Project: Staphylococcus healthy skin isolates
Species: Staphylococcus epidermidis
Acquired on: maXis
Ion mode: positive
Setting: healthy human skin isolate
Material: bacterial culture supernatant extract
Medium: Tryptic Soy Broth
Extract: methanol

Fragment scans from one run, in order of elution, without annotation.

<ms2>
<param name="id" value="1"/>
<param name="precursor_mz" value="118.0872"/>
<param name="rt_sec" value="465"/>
<mzs>118.0655 118.0867 118.1253</mzs>
<intensities>13 100 13</intensities>
</ms2>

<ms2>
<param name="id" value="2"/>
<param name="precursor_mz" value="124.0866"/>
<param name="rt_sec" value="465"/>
<mzs>123.0829 124.0383 124.0862 124.2185</mzs>
<intensities>3 17 100 2</intensities>
</ms2>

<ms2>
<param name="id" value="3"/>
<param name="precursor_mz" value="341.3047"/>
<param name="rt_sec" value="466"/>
<mzs>138.0573 153.1215 176.9847 243.1104 249.2459 295.0736 305.2295 339.2397</mzs>
<intensities>100 71 28 94 51 56 48 52</intensities>
</ms2>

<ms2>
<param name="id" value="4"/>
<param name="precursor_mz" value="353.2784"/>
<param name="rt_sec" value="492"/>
<mzs>80.9485 101.0402 193.0896 221.1129 331.2882 332.3065 333.3006 337.3500 351.2585</mzs>
<intensities>88 84 97 88 57 100 91 38 72</intensities>
</ms2>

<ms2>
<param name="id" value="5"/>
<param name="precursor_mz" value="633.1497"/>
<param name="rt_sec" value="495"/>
<mzs>123.1192 223.0666 227.0275 244.0697 281.0496 287.0055 332.3012 342.0081 343.9913 349.2603 355.0631 357.0756 358.0623 373.1023 375.1194 378.0673 420.9968 429.0881 446.1291 467.0398 528.4425 571.4016 571.5322 591.0116 618.1093 620.8745 631.3362 633.1532</mzs>
<intensities>10 6 8 8 9 10 8 6 8 11 13 14 16 10 14 8 8 6 10 7 9 8 8 10 8 6 9 100</intensities>
</ms2>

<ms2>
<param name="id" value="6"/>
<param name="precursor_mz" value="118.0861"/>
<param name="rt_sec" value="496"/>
<mzs>117.9645 118.0623 118.0871 118.2083</mzs>
<intensities>17 10 100 5</intensities>
</ms2>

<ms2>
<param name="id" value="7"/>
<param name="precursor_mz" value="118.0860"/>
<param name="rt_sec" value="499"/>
<mzs>118.0853 118.1241</mzs>
<intensities>100 12</intensities>
</ms2>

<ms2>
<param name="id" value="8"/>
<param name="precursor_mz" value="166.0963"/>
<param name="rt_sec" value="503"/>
<mzs>124.0861 166.0972</mzs>
<intensities>34 100</intensities>
</ms2>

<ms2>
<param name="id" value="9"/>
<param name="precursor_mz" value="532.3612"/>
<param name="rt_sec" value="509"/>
<mzs>138.9119 191.0911 208.8237 249.0685 265.1549 281.8491 282.8263 293.9884 303.1511 305.1225 361.1788 365.1829 366.9132 385.4112 390.8734 393.3416 417.1551 417.2569 418.2544 429.2779 467.2502 472.3642 473.2352 473.3165 474.3439 491.0203 491.0480 495.3052</mzs>
<intensities>22 22 17 40 24 11 11 16 14 20 43 9 18 7 15 7 17 21 18 18 18 23 14 100 64 5 9 17</intensities>
</ms2>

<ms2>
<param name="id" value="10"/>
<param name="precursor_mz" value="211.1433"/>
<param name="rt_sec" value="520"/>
<mzs>154.0687 211.1399</mzs>
<intensities>15 100</intensities>
</ms2>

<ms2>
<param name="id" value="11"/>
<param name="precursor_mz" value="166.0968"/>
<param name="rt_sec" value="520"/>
<mzs>120.0816 124.0755 166.0931</mzs>
<intensities>11 15 100</intensities>
</ms2>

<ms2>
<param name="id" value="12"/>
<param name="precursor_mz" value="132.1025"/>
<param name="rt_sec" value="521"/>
<mzs>86.0984 87.0952 121.9671 132.0986</mzs>
<intensities>29 13 100 87</intensities>
</ms2>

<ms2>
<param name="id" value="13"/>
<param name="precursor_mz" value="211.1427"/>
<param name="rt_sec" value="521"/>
<mzs>183.1448</mzs>
<intensities>100</intensities>
</ms2>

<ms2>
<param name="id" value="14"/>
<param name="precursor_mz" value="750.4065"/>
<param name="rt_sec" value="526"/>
<mzs>159.1394 253.0757 255.1197 299.0198 315.0626 327.0606 351.0847 369.1983 388.2227 410.2376 421.1879 471.1548 473.1200 487.1784 539.1456 579.5394 693.3435 694.3431 695.3476 709.2333 709.2709 709.3810 710.3849 711.2495 711.3799 712.3234 712.3804 750.4052</mzs>
<intensities>3 6 3 3 4 3 5 4 3 3 3 4 3 2 2 5 15 3 3 3 3 100 40 2 36 5 9 3</intensities>
</ms2>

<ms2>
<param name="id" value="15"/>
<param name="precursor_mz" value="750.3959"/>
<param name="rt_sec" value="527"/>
<mzs>227.0384 275.1230 299.0153 307.0893 309.0952 315.0403 317.0271 331.1454 345.1656 471.1602 487.1786 580.5232 631.4333 653.3090 693.3337 694.3352 694.3745 695.3442 696.3604 708.9300 709.2455 709.3764 710.2228 710.3615 710.3903 711.3771 712.3750 713.3770</mzs>
<intensities>3 2 3 3 3 3 3 4 3 6 4 3 3 3 17 7 6 9 3 3 5 100 3 30 38 59 10 3</intensities>
</ms2>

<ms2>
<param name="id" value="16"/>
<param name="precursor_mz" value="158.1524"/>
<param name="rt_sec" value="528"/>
<mzs>102.0685</mzs>
<intensities>100</intensities>
</ms2>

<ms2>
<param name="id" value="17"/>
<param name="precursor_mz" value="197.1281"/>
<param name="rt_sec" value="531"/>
<mzs>98.0609 100.0775 129.9887 152.1229 169.8147 197.1244</mzs>
<intensities>25 24 22 13 5 100</intensities>
</ms2>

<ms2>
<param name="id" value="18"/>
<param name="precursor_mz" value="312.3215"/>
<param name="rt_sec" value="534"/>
<mzs>80.9489 163.9585 189.9633 208.1035 237.1163 237.2235 247.0918 264.8566 270.2872 295.2774 312.3184</mzs>
<intensities>19 22 24 13 13 18 23 19 26 20 100</intensities>
</ms2>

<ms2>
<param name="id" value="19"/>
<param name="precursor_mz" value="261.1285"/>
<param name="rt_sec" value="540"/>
<mzs>93.0963 190.1025 202.9736 245.0806 261.1281</mzs>
<intensities>6 24 13 9 100</intensities>
</ms2>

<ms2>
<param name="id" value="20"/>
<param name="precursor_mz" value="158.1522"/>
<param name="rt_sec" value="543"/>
<mzs>116.0979 158.1514</mzs>
<intensities>14 100</intensities>
</ms2>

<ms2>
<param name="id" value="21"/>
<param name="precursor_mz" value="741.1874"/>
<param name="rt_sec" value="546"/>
<mzs>167.0453 225.0439 227.0503 228.1629 239.0968 281.0500 284.9902 299.0633 300.0464 301.0591 340.9765 342.9980 345.9813 355.0726 359.0336 360.0296 361.0359 415.0152 415.0450 417.0363 429.0906 430.0845 503.1082 504.1155 505.0992 549.0089 551.3269 685.4371</mzs>
<intensities>18 19 14 13 40 19 13 100 51 19 14 12 21 37 31 23 14 14 23 12 33 18 77 13 16 12 14 42</intensities>
</ms2>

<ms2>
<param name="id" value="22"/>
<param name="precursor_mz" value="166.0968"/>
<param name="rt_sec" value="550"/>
<mzs>120.0761 124.0726 124.0883</mzs>
<intensities>100 98 88</intensities>
</ms2>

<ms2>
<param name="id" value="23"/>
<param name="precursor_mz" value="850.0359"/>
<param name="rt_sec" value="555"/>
<mzs>87.0237 175.1344 207.2090 223.0657 236.9635 261.1419 267.0031 271.9448 291.8177 303.9376 313.1516 355.0361 355.0636 355.1746 359.0372 359.7512 414.9967 415.0363 420.0002 430.0691 520.1473 552.0046 578.1335 583.9368 632.3049 675.9988 679.9700 807.9904</mzs>
<intensities>19 32 17 19 21 29 31 31 26 17 23 38 21 23 25 27 17 16 16 17 23 23 17 17 17 27 24 100</intensities>
</ms2>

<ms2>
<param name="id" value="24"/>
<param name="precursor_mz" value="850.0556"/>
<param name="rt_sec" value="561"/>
<mzs>101.0700 118.0880 169.1340 175.0785 175.1043 175.1373 191.8988 223.0426 233.1728 236.9565 251.1113 293.1397 297.0875 317.9251 319.9397 321.9098 349.1705 355.0820 369.9769 371.0927 388.9314 389.1253 675.9668 807.6320 808.0005 809.0015 809.9758 850.0629</mzs>
<intensities>18 26 27 23 19 32 21 22 17 25 22 18 18 21 21 21 28 17 21 48 18 21 17 21 100 34 18 23</intensities>
</ms2>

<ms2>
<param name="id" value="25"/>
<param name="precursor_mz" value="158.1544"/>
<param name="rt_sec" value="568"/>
<mzs>157.1530 158.1557</mzs>
<intensities>12 100</intensities>
</ms2>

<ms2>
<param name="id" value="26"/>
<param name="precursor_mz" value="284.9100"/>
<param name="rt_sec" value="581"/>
<mzs>116.9757 140.0710 174.8563 215.1823 220.8684 231.8571 233.8917 244.1231 259.8999 261.8994 262.9036 263.8909 264.0092 278.8721 279.9016 280.8907 280.9123 283.2090 283.2697</mzs>
<intensities>28 20 15 20 13 8 19 13 14 100 19 29 20 11 11 11 15 14 7</intensities>
</ms2>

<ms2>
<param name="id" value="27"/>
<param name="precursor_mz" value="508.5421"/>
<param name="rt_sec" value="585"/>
<mzs>82.9892 138.1403 154.0791 183.2095 223.9750 237.1237 254.2521 255.2675 256.2663 257.2745 266.0729 270.3148 281.2248 281.2755 281.3035 282.2073 282.2735 283.3008 299.2474 300.3053 322.0821 341.1631 381.0560 465.3902 505.3376 505.8943 506.9093 508.5460</mzs>
<intensities>7 4 5 3 2 4 12 3 8 7 3 4 3 3 6 5 11 3 3 3 3 4 5 3 3 4 5 100</intensities>
</ms2>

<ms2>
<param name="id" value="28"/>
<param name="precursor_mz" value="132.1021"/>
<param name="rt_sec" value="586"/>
<mzs>86.0970 87.0997 103.9537 121.9660 132.1035</mzs>
<intensities>63 4 9 29 100</intensities>
</ms2>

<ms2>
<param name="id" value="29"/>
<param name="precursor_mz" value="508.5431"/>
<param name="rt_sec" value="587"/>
<mzs>125.0716 183.2091 225.1693 226.2086 249.1684 253.2678 254.2518 256.2222 256.2598 257.2553 257.9074 265.1736 265.1996 271.2610 282.2801 284.2651 284.2971 284.3349 299.3150 311.1758 312.3281 339.1124 384.2949 384.3236 421.3153 427.4042 506.4956 508.5425</mzs>
<intensities>1 2 1 2 1 2 5 1 1 2 1 2 1 3 2 2 2 2 3 2 3 1 1 1 1 1 2 100</intensities>
</ms2>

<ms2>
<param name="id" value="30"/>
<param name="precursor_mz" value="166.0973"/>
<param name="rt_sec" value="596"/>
<mzs>95.0650 107.0423 124.0626 124.0878 125.0605 125.0796 166.1010</mzs>
<intensities>11 16 7 46 14 12 100</intensities>
</ms2>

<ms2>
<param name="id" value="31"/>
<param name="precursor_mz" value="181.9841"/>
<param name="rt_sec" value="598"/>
<mzs>88.9310 90.9501 96.9585 97.9690 99.9373 100.8963 112.9676 118.9664 127.9426 130.9641 131.9720 133.9574 140.9460 140.9636 141.9361 141.9602 148.9696 154.0090 155.9762 156.9827 157.9566 157.9749 158.9726 159.9680 165.0551 175.9862 176.9845 177.9729</mzs>
<intensities>4 10 7 15 5 5 4 6 4 5 11 5 5 9 9 49 5 5 4 7 7 14 39 100 6 4 9 19</intensities>
</ms2>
